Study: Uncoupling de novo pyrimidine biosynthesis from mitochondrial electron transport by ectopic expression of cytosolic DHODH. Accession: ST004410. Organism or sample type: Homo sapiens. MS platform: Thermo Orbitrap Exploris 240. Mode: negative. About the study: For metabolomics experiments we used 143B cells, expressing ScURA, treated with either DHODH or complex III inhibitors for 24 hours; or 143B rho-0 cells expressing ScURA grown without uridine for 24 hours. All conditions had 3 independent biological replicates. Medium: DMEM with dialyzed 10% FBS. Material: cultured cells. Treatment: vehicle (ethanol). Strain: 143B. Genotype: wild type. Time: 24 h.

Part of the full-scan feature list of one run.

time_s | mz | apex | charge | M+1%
252 | 247.994 | 1.6e5 | - | -
254 | 430.084 | 4.5e5 | - | -
254 | 301.042 | 3.4e5 | - | -
254 | 317.079 | 3.1e5 | - | -
255 | 257.078 | 2.8e5 | - | -
256 | 94.981 | 8.8e5 | - | -
256 | 150.017 | 4.3e5 | - | -
257 | 285.271 | 2.2e5 | - | -
257 | 74.025 | 1.5e5 | - | -
259 | 190.010 | 3.1e5 | - | -
259 | 199.000 | 2.4e5 | - | -
259 | 61.010 | 1.6e5 | - | -
259 | 60.976 | 1.2e5 | - | -
260 | 71.014 | 4.0e5 | - | -
260 | 205.160 | 2.7e5 | - | -
261 | 60.999 | 6.4e5 | - | -
261 | 339.199 | 2.0e5 | - | -
261 | 162.982 | 1.9e5 | - | -
261 | 281.161 | 1.5e5 | - | -
261 | 166.994 | 1.3e5 | - | -
262 | 124.991 | 1.9e5 | - | -
262 | 61.005 | 1.8e5 | - | -
263 | 237.134 | 2.1e5 | - | -
263 | 185.155 | 1.7e5 | - | -
264 | 61.000 | 5.0e5 | - | -
265 | 68.996 | 1.6e5 | - | -
266 | 115.004 | 1.1e6 | - | -
267 | 239.140 | 4.4e5 | - | -
267 | 173.082 | 2.1e5 | - | -
267 | 430.993 | 1.7e5 | - | -
267 | 100.986 | 1.3e5 | - | -
268 | 165.041 | 1.8e5 | - | -
270 | 311.169 | 2.1e5 | - | -
270 | 199.134 | 1.8e5 | - | -
271 | 269.249 | 2.0e5 | - | -
272 | 115.076 | 1.7e5 | - | -
273 | 166.054 | 1.9e6 | - | -
273 | 226.864 | 3.9e5 | - | -
273 | 241.217 | 2.8e5 | - | -
273 | 178.903 | 1.6e5 | - | -
273 | 285.271 | 1.4e5 | - | -
274 | 170.080 | 1.4e5 | - | -
276 | 235.121 | 3.4e5 | - | -
276 | 60.009 | 2.5e5 | - | -
276 | 205.160 | 1.9e5 | - | -
277 | 149.047 | 1.7e5 | - | -
278 | 192.034 | 2.3e5 | - | -
279 | 281.249 | 2.9e5 | - | -
280 | 219.099 | 2.5e5 | - | -
280 | 143.071 | 1.7e5 | - | -
281 | 61.000 | 6.2e5 | - | -
281 | 184.961 | 3.0e5 | - | -
281 | 221.155 | 1.7e5 | - | -
282 | 281.161 | 1.6e5 | - | -
283 | 148.044 | 2.2e6 | - | -
284 | 168.050 | 1.6e5 | - | -
285 | 74.025 | 1.4e5 | - | -
286 | 115.076 | 1.8e5 | - | -
286 | 188.036 | 3.3e5 | - | -
287 | 146.046 | 1.2e6 | - | -
287 | 311.169 | 2.2e5 | - | -
288 | 149.047 | 2.0e5 | - | -
288 | 131.071 | 1.8e5 | - | -
289 | 167.058 | 2.2e5 | - | -
289 | 89.043 | 2.2e5 | - | -
290 | 319.077 | 4.4e5 | - | -
291 | 206.047 | 2.7e5 | - | -
291 | 150.040 | 1.8e5 | - | -
291 | 167.035 | 1.7e5 | - | -
291 | 322.009 | 1.7e5 | - | -
291 | 185.118 | 1.7e5 | - | -
291 | 271.228 | 1.7e5 | - | -
292 | 233.021 | 4.6e5 | - | -
292 | 359.069 | 2.1e5 | - | -
292 | 224.166 | 1.6e5 | - | -
293 | 285.271 | 1.5e5 | - | -
293 | 76.970 | 1.4e5 | - | -
294 | 185.155 | 2.1e5 | - | -
294 | 168.050 | 1.7e5 | - | -
295 | 73.030 | 5.8e5 | - | -
297 | 369.133 | 2.9e5 | - | -
298 | 68.996 | 1.7e5 | - | -
298 | 113.024 | 1.3e5 | - | -
298 | 311.169 | 1.3e5 | - | -
299 | 166.994 | 1.4e5 | - | -
300 | 374.115 | 2.1e5 | - | -
300 | 273.076 | 1.9e5 | - | -
300 | 299.027 | 1.4e5 | - | -
301 | 61.000 | 5.7e5 | - | -
301 | 162.982 | 1.8e5 | - | -
303 | 225.065 | 1.1e6 | - | -
303 | 424.172 | 1.9e5 | - | -
303 | 188.093 | 1.9e5 | - | -
303 | 430.993 | 1.9e5 | - | -
305 | 392.125 | 2.7e5 | - | -
305 | 256.094 | 2.5e5 | - | -
305 | 185.112 | 1.4e5 | - | -
305 | 213.150 | 1.3e5 | - | -
305 | 121.029 | 1.3e5 | - | -
306 | 414.170 | 9.9e5 | - | -
306 | 171.066 | 9.1e5 | - | -
306 | 283.078 | 6.7e5 | - | -
306 | 655.226 | 3.2e5 | - | -
306 | 265.057 | 2.9e5 | - | -
306 | 192.034 | 2.5e5 | - | -
306 | 170.997 | 2.4e5 | - | -
306 | 273.076 | 1.4e5 | - | -
307 | 429.154 | 1.2e6 | - | -
307 | 407.172 | 4.0e5 | - | -
307 | 288.060 | 3.5e5 | - | -
307 | 86.025 | 1.2e5 | - | -
308 | 257.240 | 3.5e5 | - | -
308 | 640.242 | 3.2e5 | - | -
309 | 174.957 | 1.6e5 | - | -
309 | 224.166 | 1.3e5 | - | -
310 | 143.071 | 2.2e5 | - | -
310 | 165.041 | 1.7e5 | - | -
311 | 430.157 | 3.3e5 | - | -
311 | 297.243 | 2.8e5 | - | -
311 | 415.173 | 2.3e5 | - | -
311 | 60.009 | 2.2e5 | - | -
312 | 213.186 | 1.1e5 | - | -
312 | 281.161 | 1.1e5 | - | -
312 | 451.136 | 2.8e5 | - | -
312 | 205.160 | 2.1e5 | - | -
312 | 131.071 | 1.6e5 | - | -
314 | 116.929 | 7.0e5 | - | -
314 | 98.025 | 3.4e5 | - | -
314 | 100.986 | 2.1e5 | - | -
315 | 128.035 | 6.3e5 | - | -
315 | 185.082 | 1.2e5 | - | -
316 | 281.249 | 2.5e5 | - | -
317 | 199.134 | 2.0e5 | - | -
318 | 115.076 | 2.1e5 | - | -
318 | 203.079 | 1.8e5 | - | -
319 | 331.029 | 1.6e5 | - | -
321 | 94.981 | 1.3e6 | - | -
321 | 129.092 | 1.2e5 | - | -
322 | 167.058 | 2.6e5 | - | -
322 | 143.071 | 1.5e5 | - | -
323 | 166.994 | 1.9e5 | - | -
323 | 146.025 | 1.6e5 | - | -
323 | 312.011 | 1.5e5 | - | -
324 | 162.982 | 1.5e5 | - | -
325 | 171.139 | 4.4e5 | - | -
326 | 269.249 | 1.4e5 | - | -
327 | 115.004 | 5.3e5 | - | -
327 | 206.047 | 3.9e5 | - | -
327 | 178.903 | 1.6e5 | - | -
328 | 166.054 | 2.3e6 | - | -
328 | 243.062 | 2.8e5 | - | -
329 | 172.958 | 2.9e5 | - | -
329 | 184.961 | 2.2e5 | - | -
330 | 238.128 | 2.3e5 | - | -
331 | 194.906 | 2.2e5 | - | -
331 | 185.112 | 1.2e5 | - | -
335 | 235.121 | 3.2e5 | - | -
335 | 250.037 | 1.8e5 | - | -
335 | 237.134 | 1.6e5 | - | -
335 | 573.115 | 1.6e5 | - | -
336 | 115.076 | 1.6e5 | - | -
337 | 94.981 | 1.5e6 | - | -
337 | 128.035 | 5.0e5 | - | -
337 | 157.087 | 2.1e5 | - | -
338 | 166.054 | 2.4e6 | - | -
338 | 206.047 | 3.7e5 | - | -
338 | 165.041 | 2.2e5 | - | -
338 | 143.071 | 2.1e5 | - | -
338 | 199.134 | 2.0e5 | - | -
338 | 290.029 | 2.0e5 | - | -
338 | 114.020 | 1.2e5 | - | -
338 | 124.122 | 1.1e6 | - | -
338 | 135.030 | 1.0e6 | - | -
338 | 171.066 | 6.9e5 | - | -
338 | 122.968 | 2.2e5 | - | -
340 | 101.061 | 1.5e6 | - | -
340 | 89.043 | 2.1e5 | - | -
340 | 143.108 | 1.9e5 | - | -
341 | 60.999 | 5.0e5 | - | -
341 | 224.166 | 1.7e5 | - | -
342 | 226.861 | 2.8e5 | - | -
343 | 60.974 | 1.2e5 | - | -
343 | 213.150 | 1.2e5 | - | -
344 | 140.919 | 2.4e5 | - | -
345 | 60.986 | 6.1e5 | - | -
345 | 60.009 | 2.2e5 | - | -
347 | 226.863 | 4.3e5 | - | -
347 | 205.160 | 1.5e5 | - | -
348 | 114.056 | 1.7e6 | - | -
348 | 157.087 | 2.3e5 | - | -
348 | 168.050 | 1.9e5 | - | -
349 | 142.917 | 2.7e5 | - | -
350 | 60.986 | 7.1e5 | - | -
352 | 96.970 | 1.8e6 | - | -
352 | 71.014 | 1.1e5 | - | -
353 | 430.993 | 1.6e5 | - | -
354 | 252.884 | 2.8e5 | - | -
355 | 300.009 | 3.5e5 | - | -
355 | 226.865 | 3.3e5 | - | -
355 | 258.056 | 3.2e5 | - | -
355 | 302.007 | 2.8e5 | - | -
355 | 121.029 | 1.3e5 | - | -
356 | 372.117 | 1.8e5 | - | -
356 | 290.088 | 9.3e4 | - | -
357 | 98.967 | 1.8e6 | - | -
357 | 304.016 | 2.7e5 | - | -
357 | 374.115 | 1.7e5 | - | -
357 | 363.971 | 1.4e5 | - | -
357 | 119.947 | 1.3e5 | - | -
358 | 238.128 | 2.1e5 | - | -
358 | 165.894 | 2.0e5 | - | -
358 | 103.999 | 1.5e5 | - | -
359 | 293.176 | 3.7e5 | - | -
359 | 269.249 | 2.0e5 | - | -
359 | 187.038 | 1.4e5 | - | -
359 | 224.166 | 1.4e5 | - | -
359 | 152.884 | 1.2e5 | - | -
360 | 227.202 | 3.8e5 | - | -
360 | 184.823 | 2.5e5 | - | -
360 | 271.228 | 1.8e5 | - | -
360 | 143.108 | 1.7e5 | - | -
360 | 213.150 | 1.5e5 | - | -
360 | 266.804 | 1.0e5 | - | -
361 | 80.917 | 1.9e6 | - | -
361 | 61.000 | 5.9e5 | - | -
361 | 199.000 | 2.1e5 | - | -
361 | 102.056 | 1.6e5 | - | -
361 | 60.973 | 9.8e4 | - | -
362 | 206.067 | 3.6e5 | - | -
362 | 293.114 | 1.2e5 | - | -
362 | 299.026 | 1.1e5 | - | -
363 | 78.919 | 2.3e6 | - | -
363 | 180.067 | 1.6e6 | - | -
363 | 182.825 | 4.2e5 | - | -
363 | 329.153 | 1.9e5 | - | -
363 | 242.103 | 1.8e5 | - | -
363 | 268.801 | 1.5e5 | - | -
363 | 130.957 | 9.9e4 | - | -
364 | 237.124 | 1.5e6 | - | -
364 | 256.059 | 1.0e6 | - | -
364 | 170.997 | 2.8e5 | - | -
364 | 72.993 | 1.5e5 | - | -
364 | 232.094 | 1.3e5 | - | -
364 | 328.168 | 6.4e5 | - | -
364 | 226.865 | 3.4e5 | - | -
364 | 136.877 | 3.1e5 | - | -
364 | 205.083 | 1.8e5 | - | -
364 | 180.827 | 1.8e5 | - | -
364 | 245.114 | 1.5e5 | - | -
364 | 166.994 | 1.0e5 | - | -
365 | 192.034 | 3.1e5 | - | -
365 | 312.908 | 2.9e5 | - | -
365 | 306.077 | 2.6e5 | - | -
365 | 361.974 | 1.7e5 | - | -
365 | 355.939 | 1.4e5 | - | -
365 | 175.072 | 1.3e5 | - | -
365 | 232.915 | 1.1e5 | - | -
366 | 80.917 | 2.0e6 | - | -
366 | 208.935 | 9.0e5 | - | -
366 | 188.093 | 6.7e5 | - | -
366 | 196.065 | 4.8e5 | - | -
366 | 210.932 | 4.6e5 | - | -
366 | 132.946 | 4.3e5 | - | -
366 | 292.005 | 3.4e5 | - | -
366 | 273.101 | 2.9e5 | - | -
366 | 330.919 | 2.6e5 | - | -
366 | 295.984 | 2.4e5 | - | -
366 | 78.959 | 2.3e5 | - | -
366 | 330.166 | 2.2e5 | - | -
366 | 383.122 | 2.0e5 | - | -
366 | 224.166 | 2.0e5 | - | -
366 | 136.892 | 1.8e5 | - | -
366 | 325.184 | 1.7e5 | - | -
366 | 359.074 | 1.7e5 | - | -
366 | 168.832 | 1.6e5 | - | -
366 | 209.934 | 1.6e5 | - | -
367 | 217.030 | 1.7e6 | - | -
367 | 197.808 | 1.1e6 | - | -
367 | 195.811 | 7.3e5 | - | -
367 | 290.007 | 2.8e5 | - | -
367 | 306.013 | 2.1e5 | - | -
367 | 285.271 | 1.3e5 | - | -
368 | 164.039 | 2.8e5 | - | -
368 | 286.912 | 2.8e5 | - | -
368 | 187.109 | 1.8e5 | - | -
368 | 144.866 | 1.8e5 | - | -
368 | 178.054 | 1.6e5 | - | -
369 | 449.112 | 3.8e5 | - | -
370 | 92.928 | 1.8e6 | - | -
370 | 164.840 | 6.6e5 | - | -
370 | 138.876 | 4.1e5 | - | -
370 | 166.837 | 2.6e5 | - | -
370 | 96.922 | 2.6e5 | - | -
370 | 273.120 | 2.4e5 | - | -
370 | 185.082 | 1.7e5 | - | -
370 | 140.873 | 1.5e5 | - | -
370 | 134.943 | 1.3e5 | - | -
370 | 86.000 | 8.1e4 | - | -
371 | 60.996 | 5.8e5 | - | -
371 | 72.943 | 2.0e5 | - | -
371 | 297.981 | 1.9e5 | - | -
371 | 507.071 | 1.1e5 | - | -
372 | 78.919 | 1.8e6 | - | -
372 | 169.098 | 5.2e5 | - | -
372 | 198.809 | 1.6e5 | - | -
372 | 165.041 | 1.3e5 | - | -
372 | 87.973 | 7.4e4 | - | -
374 | 94.925 | 1.2e6 | - | -
374 | 238.025 | 5.1e5 | - | -
374 | 216.039 | 1.3e5 | - | -
374 | 205.075 | 1.2e5 | - | -
374 | 270.216 | 1.1e5 | - | -
374 | 172.958 | 1.0e5 | - | -
375 | 113.024 | 1.7e5 | - | -
375 | 89.043 | 1.0e5 | - | -
375 | 367.105 | 7.8e4 | - | -
375 | 112.040 | 7.5e4 | - | -
376 | 245.043 | 1.3e6 | - | -
376 | 258.982 | 1.7e5 | - | -
376 | 319.007 | 1.1e5 | - | -
376 | 187.061 | 9.2e4 | - | -
377 | 248.054 | 1.1e6 | 1 | 13
377 | 164.840 | 8.0e5 | - | -
377 | 283.030 | 3.5e5 | - | -
377 | 71.014 | 2.4e5 | - | -
377 | 246.110 | 1.8e5 | - | -
377 | 260.980 | 1.8e5 | - | -
377 | 288.909 | 1.8e5 | - | -
377 | 253.999 | 1.5e5 | - | -
377 | 163.040 | 1.5e5 | - | -
377 | 311.169 | 1.5e5 | - | -
377 | 115.077 | 7.6e4 | - | -
378 | 179.056 | 9.4e5 | 1 | 11
378 | 196.065 | 6.3e5 | - | -
378 | 143.071 | 2.3e5 | - | -
378 | 199.000 | 1.7e5 | - | -
378 | 114.020 | 1.2e5 | - | -
378 | 575.111 | 1.1e5 | - | -
378 | 216.043 | 1.3e6 | - | -
378 | 61.000 | 3.5e5 | - | -
378 | 119.050 | 2.0e5 | - | -
378 | 304.034 | 1.1e5 | - | -
379 | 167.834 | 2.9e5 | - | -
379 | 175.072 | 1.3e5 | - | -
379 | 198.954 | 1.3e5 | - | -
379 | 246.053 | 1.3e5 | - | -
379 | 156.946 | 1.2e5 | - | -
379 | 121.030 | 1.0e5 | - | -
380 | 89.024 | 1.0e6 | - | -
380 | 218.040 | 6.4e5 | - | -
380 | 156.043 | 3.3e5 | - | -
380 | 247.061 | 3.2e5 | - | -
380 | 158.040 | 1.4e5 | - | -
380 | 216.099 | 1.2e5 | - | -
380 | 202.083 | 9.5e4 | - | -
381 | 218.033 | 6.1e5 | 1 | 21
381 | 573.115 | 5.8e5 | 1 | 29
381 | 196.065 | 4.9e5 | - | -
382 | 259.130 | 2.0e5 | - | -
383 | 185.118 | 2.5e5 | - | -
383 | 377.085 | 2.1e5 | - | -
383 | 240.022 | 1.8e5 | - | -
383 | 161.046 | 1.7e5 | - | -
383 | 202.803 | 1.0e5 | - | -
384 | 174.957 | 1.1e6 | - | -
384 | 376.118 | 3.2e5 | - | -
385 | 60.999 | 2.4e5 | - | -
385 | 311.169 | 1.3e5 | - | -
385 | 144.866 | 1.1e5 | - | -
385 | 213.186 | 1.0e5 | - | -
385 | 785.669 | 9.8e4 | - | -
385 | 221.082 | 8.1e4 | - | -
386 | 197.808 | 1.0e6 | - | -
386 | 195.811 | 6.6e5 | - | -
386 | 160.842 | 3.3e5 | - | -
386 | 166.835 | 2.7e5 | - | -
386 | 61.004 | 6.9e4 | - | -
386 | 60.968 | 6.8e4 | - | -
387 | 115.040 | 5.6e5 | - | -
387 | 115.076 | 9.0e4 | - | -
387 | 86.025 | 7.5e4 | - | -
387 | 217.027 | 7.1e4 | - | -
388 | 199.134 | 1.9e5 | - | -
388 | 184.961 | 1.0e5 | - | -
388 | 108.902 | 8.1e4 | - | -
388 | 126.020 | 7.8e4 | - | -
388 | 144.030 | 7.5e4 | - | -
389 | 92.928 | 1.3e6 | - | -
389 | 346.890 | 1.1e5 | - | -
389 | 100.971 | 7.2e4 | - | -
390 | 839.338 | 1.9e5 | - | -
390 | 174.947 | 9.6e4 | - | -
390 | 623.995 | 8.5e4 | - | -
391 | 695.998 | 1.7e5 | - | -
391 | 185.082 | 1.4e5 | - | -
391 | 165.041 | 9.3e4 | - | -
391 | 165.019 | 8.7e4 | - | -
392 | 160.842 | 4.2e5 | - | -
392 | 253.217 | 3.7e5 | - | -
392 | 61.001 | 1.7e5 | - | -
